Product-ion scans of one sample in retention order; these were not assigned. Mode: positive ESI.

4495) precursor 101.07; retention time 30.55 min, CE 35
{"peak_list": [[56.99, 27], [58.98, 462], [60.06, 1000], [80.40, 24], [83.04, 23]]}

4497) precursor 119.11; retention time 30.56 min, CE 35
{"peak_list": [[60.01, 355], [68.99, 343], [90.46, 120], [91.06, 309], [97.35, 117], [98.41, 1000], [99.08, 90], [100.70, 72], [106.82, 216], [107.66, 388], [110.02, 607], [110.72, 98], [116.98, 57], [118.95, 318]]}

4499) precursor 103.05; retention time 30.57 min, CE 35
{"peak_list": [[81.56, 1000], [90.40, 352]]}

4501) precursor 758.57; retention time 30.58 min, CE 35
{"peak_list": [[249.12, 277], [281.30, 1000], [429.26, 563], [484.18, 580], [496.67, 569], [502.67, 488], [551.05, 340], [570.29, 336], [673.46, 262], [680.81, 257], [695.30, 344], [698.03, 580], [711.96, 945], [740.42, 668]]}

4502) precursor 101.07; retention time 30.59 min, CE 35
{"peak_list": [[57.13, 22], [58.96, 562], [59.93, 1000], [80.49, 35], [89.46, 24]]}

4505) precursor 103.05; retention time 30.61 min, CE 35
{"peak_list": [[59.99, 24], [81.52, 1000], [90.32, 551], [90.98, 41], [99.17, 22]]}

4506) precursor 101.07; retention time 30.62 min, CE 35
{"peak_list": [[56.99, 32], [58.96, 554], [59.96, 1000], [80.58, 26], [89.45, 27]]}

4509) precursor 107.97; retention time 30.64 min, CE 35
{"peak_list": [[89.61, 1000], [98.46, 375]]}

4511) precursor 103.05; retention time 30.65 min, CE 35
{"peak_list": [[81.57, 1000], [90.38, 359]]}

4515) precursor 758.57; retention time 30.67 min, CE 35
{"peak_list": [[264.96, 393], [281.13, 1000], [326.18, 319], [341.23, 350], [444.96, 396], [502.78, 803], [504.11, 304], [604.54, 223], [646.72, 711], [672.78, 441], [673.95, 242], [695.22, 239], [712.11, 768], [739.78, 353]]}

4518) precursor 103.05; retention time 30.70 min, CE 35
{"peak_list": [[59.96, 1000], [81.86, 569], [90.71, 449], [91.60, 24]]}

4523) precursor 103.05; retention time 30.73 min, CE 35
{"peak_list": [[81.54, 1000], [90.39, 323]]}

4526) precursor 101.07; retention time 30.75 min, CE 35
{"peak_list": [[56.94, 32], [58.95, 438], [60.00, 1000]]}

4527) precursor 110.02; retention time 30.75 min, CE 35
{"peak_list": [[89.52, 1000], [98.44, 481], [109.99, 22]]}

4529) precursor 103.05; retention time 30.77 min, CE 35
{"peak_list": [[81.53, 1000], [90.38, 350]]}

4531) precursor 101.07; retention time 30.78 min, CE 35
{"peak_list": [[56.95, 51], [58.98, 596], [59.94, 1000], [80.26, 44], [89.00, 33]]}

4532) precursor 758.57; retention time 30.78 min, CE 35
{"peak_list": [[265.28, 441], [267.23, 321], [281.21, 932], [341.12, 729], [355.11, 332], [366.30, 380], [396.78, 1000], [428.92, 232], [430.56, 673], [502.96, 433], [645.63, 232], [646.65, 238], [739.63, 254], [740.45, 621]]}

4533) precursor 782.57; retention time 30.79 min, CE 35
{"peak_list": [[424.33, 513], [473.67, 200], [502.62, 566], [520.27, 617], [524.04, 177], [539.45, 277], [701.03, 581], [710.17, 691], [714.58, 423], [723.48, 423], [726.66, 727], [736.37, 291], [744.17, 1000], [764.51, 676]]}

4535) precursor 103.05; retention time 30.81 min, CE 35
{"peak_list": [[60.06, 26], [81.46, 1000], [90.38, 579], [99.18, 29]]}

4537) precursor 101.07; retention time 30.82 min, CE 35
{"peak_list": [[57.04, 31], [58.94, 492], [59.97, 1000], [80.39, 25], [82.97, 31], [89.41, 27]]}

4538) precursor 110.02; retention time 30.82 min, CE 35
{"peak_list": [[89.52, 1000], [98.41, 582], [109.94, 22]]}

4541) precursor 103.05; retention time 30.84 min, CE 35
{"peak_list": [[59.96, 27], [81.50, 1000], [90.29, 526], [90.95, 54], [99.16, 23]]}

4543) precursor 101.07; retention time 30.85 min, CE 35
{"peak_list": [[56.98, 27], [58.96, 503], [59.95, 1000]]}

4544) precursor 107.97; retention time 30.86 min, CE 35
{"peak_list": [[89.61, 1000], [98.33, 374]]}

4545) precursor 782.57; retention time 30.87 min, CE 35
{"peak_list": [[329.31, 268], [402.08, 240], [463.83, 641], [491.16, 221], [502.44, 193], [520.66, 266], [560.70, 506], [568.32, 418], [586.75, 350], [684.71, 250], [710.51, 832], [713.22, 1000], [723.14, 905], [754.85, 240]]}

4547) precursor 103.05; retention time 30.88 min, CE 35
{"peak_list": [[59.94, 20], [81.50, 1000], [90.30, 391], [90.98, 31]]}

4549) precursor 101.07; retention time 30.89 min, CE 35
{"peak_list": [[56.92, 26], [58.91, 542], [59.95, 1000]]}

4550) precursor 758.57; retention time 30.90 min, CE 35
{"peak_list": [[281.14, 346], [415.21, 296], [460.34, 317], [491.68, 266], [502.13, 452], [503.01, 333], [573.61, 745], [604.14, 389], [656.07, 317], [660.18, 289], [673.03, 455], [681.76, 265], [712.08, 768], [740.12, 1000]]}

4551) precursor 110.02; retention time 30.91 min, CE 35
{"peak_list": [[89.58, 1000], [98.32, 415], [110.07, 20]]}

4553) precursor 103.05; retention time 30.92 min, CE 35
{"peak_list": [[81.51, 1000], [90.38, 354]]}

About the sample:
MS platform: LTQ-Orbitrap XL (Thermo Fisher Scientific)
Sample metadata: blank or medium control
Project: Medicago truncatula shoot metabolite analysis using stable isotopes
